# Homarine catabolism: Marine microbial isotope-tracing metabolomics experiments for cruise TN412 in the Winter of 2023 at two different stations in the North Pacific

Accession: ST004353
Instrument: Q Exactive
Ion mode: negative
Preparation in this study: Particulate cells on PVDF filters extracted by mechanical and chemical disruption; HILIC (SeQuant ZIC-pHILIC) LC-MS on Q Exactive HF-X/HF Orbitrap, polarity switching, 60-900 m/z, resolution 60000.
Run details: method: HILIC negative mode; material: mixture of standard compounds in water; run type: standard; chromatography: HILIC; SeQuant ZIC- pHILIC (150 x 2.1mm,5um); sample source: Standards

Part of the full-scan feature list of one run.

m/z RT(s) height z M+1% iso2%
65.013 401 1.7e5 - - -
68.013 401 1.6e5 - - -
65.997 401 1.6e5 - - -
82.029 401 1.2e5 - - -
136.051 401 1.2e5 - - -
134.035 401 1.2e5 - - -
81.045 401 1.2e5 - - -
86.024 401 1.1e5 - - -
148.051 401 1.0e5 - - -
121.051 401 9.4e4 - - -
66.009 401 7.2e4 - - -
157.051 401 7.2e4 - - -
107.024 401 7.0e4 - - -
133.051 401 6.9e4 - - -
110.035 401 5.9e4 - - -
138.066 401 5.4e4 - - -
114.019 401 5.3e4 - - -
61.027 402 8.3e4 - - -
115.003 402 4.0e4 - - -
87.008 403 5.6e4 - - -
473.283 403 4.2e4 - - -
123.901 404 3.7e4 - - -
123.986 405 2.7e4 - - -
96.008 406 4.9e4 - - -
206.163 407 4.0e4 - - -
212.876 409 6.1e4 - - -
226.968 409 3.3e4 - - -
238.128 411 7.4e4 - - -
272.019 411 5.9e4 - - -
116.933 411 3.4e4 - - -
107.024 411 3.6e4 - - -
61.002 412 1.6e5 - - -
61.027 412 8.1e4 - - -
151.039 412 5.1e4 - - -
311.169 412 4.2e4 - - -
171.067 412 3.5e4 - - -
80.011 413 6.3e4 - - -
283.629 413 5.2e4 - - -
355.098 413 4.5e4 - - -
188.939 414 5.4e4 - - -
250.037 414 4.4e4 - - -
171.102 414 4.2e4 - - -
96.959 416 1.2e5 - - -
122.967 416 1.0e5 - - -
162.959 416 8.4e4 - - -
116.928 416 8.1e4 - - -
80.916 416 7.6e4 - - -
437.087 419 6.0e4 - - -
129.055 420 4.9e4 - - -
312.011 420 4.2e4 - - -
61.027 421 6.1e4 - - -
148.051 421 5.3e4 - - -
194.939 421 4.9e4 - - -
227.202 422 4.1e4 - - -
130.040 423 6.7e4 - - -
157.051 423 6.4e4 - - -
95.024 423 5.4e4 - - -
211.278 423 5.2e4 - - -
133.051 423 5.1e4 - - -
131.035 423 4.9e4 - - -
121.051 424 7.5e4 - - -
171.067 424 6.9e4 - - -
159.067 424 5.9e4 - - -
111.055 424 5.8e4 - - -
107.024 424 5.3e4 - - -
66.008 424 4.3e4 - - -
71.013 424 4.2e4 - - -
162.067 424 3.8e4 - - -
74.024 426 5.3e4 - - -
87.008 428 4.6e4 - - -
164.035 428 3.9e4 - - -
293.052 429 2.0e5 - - -
61.017 429 1.9e5 - - -
142.050 429 1.5e5 - - -
346.119 429 1.1e5 - - -
61.027 429 7.5e4 - - -
151.039 429 3.7e4 - - -
138.066 430 5.4e4 - - -
129.055 430 4.0e4 - - -
114.019 430 3.7e4 - - -
136.027 431 5.1e4 - - -
80.916 431 4.6e4 - - -
337.016 432 5.8e4 - - -
220.009 432 1.1e5 - - -
315.034 433 7.7e4 - - -
473.283 433 4.6e4 - - -
107.049 433 3.4e4 - - -
406.902 434 8.8e4 - - -
172.986 434 3.4e4 - - -
197.005 435 1.1e5 - - -
346.057 435 5.1e4 - - -
65.997 436 1.1e5 - - -
328.925 436 5.5e4 - - -
96.008 436 3.7e4 - - -
61.036 437 9.1e4 - - -
61.004 437 6.6e4 - - -
188.093 437 3.1e4 - - -
145.051 438 1.6e5 - - -
105.045 438 1.4e5 - - -
82.040 438 1.2e5 - - -
68.013 438 1.1e5 - - -
118.040 438 1.1e5 - - -
171.067 438 9.4e4 - - -
123.055 438 8.9e4 - - -
324.075 438 8.9e4 - - -
121.051 438 8.4e4 - - -
81.045 438 8.2e4 - - -
157.051 438 7.7e4 - - -
136.051 438 7.2e4 - - -
133.051 438 7.1e4 - - -
95.024 438 6.5e4 - - -
107.024 438 4.9e4 - - -
61.027 439 7.4e4 - - -
117.018 439 4.8e4 - - -
151.039 441 4.3e4 - - -
108.995 442 1.9e5 - - -
134.046 442 1.4e5 - - -
79.956 442 6.3e4 - - -
166.957 442 6.1e4 - - -
78.918 442 5.4e4 - - -
283.629 442 5.2e4 - - -
112.998 442 5.0e4 - - -
115.003 442 4.1e4 - - -
72.008 443 3.7e4 - - -
141.000 444 1.5e5 - - -
122.967 444 7.0e4 - - -
221.154 444 4.2e4 - - -
211.278 446 4.5e4 - - -
61.009 446 4.5e4 - - -
150.066 447 7.6e4 - - -
312.012 447 6.6e4 - - -
148.051 447 6.0e4 - - -
272.019 447 5.9e4 - - -
186.078 447 4.1e4 - - -
226.965 447 3.9e4 - - -
206.046 448 1.2e5 - - -
238.128 448 5.9e4 - - -
194.939 448 5.5e4 - - -
129.018 448 5.0e4 - - -
116.928 449 9.6e4 - - -
250.036 449 6.7e4 - - -
145.122 452 3.2e4 - - -
164.035 453 5.2e4 - - -
188.093 453 4.2e4 - - -
82.960 453 4.0e4 - - -
154.086 453 3.3e4 - - -
162.959 453 7.1e4 - - -
251.032 453 4.3e4 - - -
146.097 453 4.3e4 - - -
473.282 453 3.8e4 - - -
168.049 455 1.5e5 - - -
87.008 455 5.3e4 - - -
112.998 455 3.8e4 - - -
206.163 455 3.6e4 - - -
130.050 456 4.8e4 - - -
355.098 456 4.2e4 - - -
152.002 456 3.1e4 - - -
141.000 457 1.3e5 - - -
82.029 457 9.2e4 - - -
128.034 458 4.3e4 - - -
129.055 458 4.2e4 - - -
306.058 458 4.0e4 - - -
114.019 458 3.9e4 - - -
154.947 459 1.4e5 - - -
172.010 459 9.1e4 - - -
299.080 459 6.9e4 - - -
95.975 459 5.6e4 - - -
61.002 460 2.0e5 - - -
132.056 460 1.7e5 - - -
96.959 460 9.3e4 - - -
148.051 460 6.2e4 - - -
124.051 460 5.8e4 - - -
134.046 460 5.5e4 - - -
131.035 460 5.0e4 - - -
157.051 460 4.2e4 - - -
235.953 460 3.0e4 - - -
135.035 460 2.8e4 - - -
61.986 461 6.2e4 - - -
150.028 461 6.1e4 - - -
377.142 461 6.1e4 - - -
107.043 461 4.8e4 - - -
221.154 461 4.3e4 - - -
188.939 462 5.7e4 - - -
118.040 462 4.6e4 - - -
174.954 462 3.4e4 - - -
283.629 463 5.0e4 - - -
273.077 463 4.9e4 - - -
115.003 463 4.7e4 - - -
214.080 463 2.0e5 - - -
228.070 463 6.9e4 - - -
406.902 464 7.8e4 - - -
167.053 464 3.6e4 - - -
61.027 465 1.0e5 - - -
173.957 465 4.8e4 - - -
100.039 466 4.0e4 - - -
170.101 467 3.8e4 - - -
94.992 470 1.2e5 - - -
390.020 472 6.3e4 - - -
336.328 472 3.1e4 - - -
79.956 473 3.3e4 - - -
123.901 473 4.7e4 - - -
154.086 473 4.6e4 - - -
134.046 476 1.1e5 - - -
134.035 476 6.5e4 - - -
121.051 476 5.9e4 - - -
350.027 477 1.9e5 - - -
539.133 477 8.0e4 - - -
214.081 479 1.9e5 - - -
238.128 479 5.3e4 - - -
621.157 479 5.0e4 - - -
657.098 480 6.2e4 - - -
467.106 480 5.5e4 - - -
226.963 480 3.9e4 - - -
63.999 481 9.6e4 - - -
140.071 482 2.8e4 - - -
283.629 483 5.0e4 - - -
115.003 483 3.8e4 - - -
120.056 484 5.4e4 - - -
82.960 485 4.7e4 - - -
212.876 485 4.3e4 - - -
68.013 486 5.6e4 - - -
96.969 487 4.9e4 - - -
96.008 487 3.2e4 - - -
164.035 489 4.5e4 - - -
136.051 490 4.7e4 - - -
72.008 490 3.7e4 - - -
350.072 493 1.5e5 - - -
267.086 493 6.0e4 - - -
123.987 493 2.6e4 - - -
288.072 494 1.6e5 - - -
328.064 494 7.1e4 - - -
328.925 494 5.3e4 - - -
123.901 494 5.0e4 - - -
71.013 495 1.8e5 - - -
132.056 495 1.7e5 - - -
477.177 495 1.3e5 - - -
145.051 495 1.3e5 - - -
533.186 495 1.0e5 - - -
120.056 495 9.6e4 - - -
105.045 495 9.3e4 - - -
171.067 495 8.1e4 - - -
148.051 495 6.3e4 - - -
134.035 495 5.9e4 - - -
125.035 495 4.4e4 - - -
91.029 496 1.7e5 - - -
92.024 496 9.4e4 - - -
163.006 496 7.5e4 - - -
82.029 496 7.0e4 - - -
555.168 496 6.6e4 - - -
150.066 496 6.2e4 - - -
122.966 496 2.6e4 - - -
80.011 498 4.5e4 - - -
146.966 498 4.0e4 - - -
150.041 498 3.7e4 - - -
414.070 499 6.1e4 - - -
83.013 499 4.1e4 - - -
392.089 500 6.0e4 - - -
80.916 500 3.7e4 - - -
209.969 501 8.7e4 - - -
171.138 503 6.2e4 - - -
61.027 503 9.9e4 - - -
122.975 503 7.8e4 - - -
144.957 503 7.4e4 - - -
186.965 503 4.2e4 - - -
125.990 504 1.1e5 - - -
336.080 505 1.5e5 - - -
146.972 505 1.4e5 - - -
298.957 506 1.1e5 - - -
440.085 506 9.0e4 - - -
314.035 506 6.1e4 - - -
151.039 506 5.9e4 - - -
171.102 506 3.9e4 - - -
133.032 506 2.9e4 - - -
212.017 507 6.0e4 - - -
226.962 507 4.2e4 - - -
188.092 508 3.1e4 - - -
61.005 509 7.8e4 - - -
129.055 509 4.8e4 - - -
199.170 510 6.2e4 - - -
157.011 512 4.6e4 - - -
585.215 513 1.5e5 1 35 -
314.086 513 1.1e5 - - -
212.132 513 6.8e4 - - -
254.065 513 5.5e4 - - -
164.035 513 4.7e4 - - -
202.072 513 1.1e5 - - -
339.904 513 6.0e4 - - -
142.050 514 2.0e5 - - -
115.003 514 4.6e4 - - -
355.100 515 1.2e5 - - -
503.192 515 9.1e4 - - -
211.278 515 5.8e4 - - -
146.965 515 4.8e4 - - -
466.069 517 1.3e5 - - -
377.082 517 6.8e4 - - -
136.990 517 4.3e4 - - -
140.071 517 3.9e4 - - -
124.036 517 2.6e4 - - -
80.011 518 5.8e4 - - -
141.000 519 1.3e5 - - -
100.985 519 1.2e5 - - -
117.091 519 9.9e4 - - -
228.932 519 3.7e4 - - -
83.013 520 6.0e4 - - -
188.939 520 5.2e4 - - -
272.019 520 4.9e4 - - -
232.924 520 4.7e4 - - -
293.176 521 5.8e4 - - -
77.968 521 4.4e4 - - -
513.194 522 9.8e4 - - -
250.036 522 5.2e4 - - -
128.034 522 4.8e4 - - -
312.012 522 4.1e4 - - -
173.056 522 3.5e4 - - -
273.077 522 3.4e4 - - -
122.975 523 3.7e4 - - -
61.027 524 9.6e4 - - -
326.061 524 5.6e4 - - -
114.935 524 5.4e4 - - -
99.044 524 3.1e4 - - -
87.008 524 4.6e4 - - -
170.996 525 1.6e5 - - -
220.083 525 7.3e4 - - -
156.942 525 3.4e4 - - -
475.148 526 6.1e4 - - -
453.166 527 1.2e5 - - -
304.053 527 1.1e5 - - -
431.122 527 4.9e4 - - -
124.039 527 3.3e4 - - -
507.146 528 8.5e4 - - -
390.188 528 4.9e4 - - -
100.039 529 1.6e5 - - -
110.035 529 1.5e5 - - -
529.128 529 6.9e4 - - -
346.082 529 6.4e4 - - -
485.163 529 5.3e4 - - -
370.025 529 4.3e4 - - -
187.072 529 2.7e4 - - -
119.034 530 1.1e5 - - -
441.173 530 7.2e4 - - -
243.075 530 4.8e4 - - -
238.127 530 4.0e4 - - -
61.017 531 1.7e5 - - -
146.965 531 2.5e4 - - -
115.003 532 3.3e4 - - -
188.092 532 3.0e4 - - -
143.070 532 2.9e4 - - -
80.011 532 2.9e4 - - -
258.056 533 7.4e4 - - -
165.040 533 3.3e4 - - -
283.629 534 4.5e4 - - -
157.011 534 4.4e4 - - -
128.034 534 4.0e4 - - -
284.082 534 8.9e4 - - -
61.036 534 7.7e4 - - -
107.035 535 6.1e4 - - -
137.986 535 3.9e4 - - -
106.040 536 1.9e5 - - -
61.027 536 8.6e4 - - -
293.176 536 3.0e4 - - -
250.037 539 3.7e4 - - -
151.039 540 6.6e4 - - -
82.960 541 4.4e4 - - -
61.115 542 2.0e5 - - -
339.086 542 7.1e4 - - -
371.132 542 5.1e4 - - -
133.015 543 2.0e5 - - -
323.074 543 8.3e4 - - -
328.925 543 6.8e4 - - -
143.070 543 5.6e4 - - -
235.020 543 5.1e4 - - -
293.176 543 4.1e4 - - -
74.993 543 3.9e4 - - -
155.946 543 3.4e4 - - -
115.003 543 3.3e4 - - -
361.130 544 1.3e5 - - -
173.957 544 6.7e4 - - -
87.008 544 4.5e4 - - -
184.007 544 4.2e4 - - -
250.947 544 3.6e4 - - -
96.969 545 2.8e4 - - -
212.017 546 1.6e5 - - -
361.068 546 4.9e4 - - -
132.056 547 2.0e5 - - -
68.013 547 1.3e5 - - -
65.013 547 1.1e5 - - -
145.051 547 9.8e4 - - -
86.024 547 9.2e4 - - -
81.045 547 9.1e4 - - -
82.040 547 7.5e4 - - -
80.011 547 6.5e4 - - -
95.024 547 5.4e4 - - -
110.035 547 4.5e4 - - -
78.966 547 3.6e4 - - -
277.988 548 5.7e4 - - -
167.053 548 3.0e4 - - -
171.067 549 6.9e4 - - -
377.142 549 6.2e4 - - -
77.968 549 3.9e4 - - -
128.034 549 3.4e4 - - -
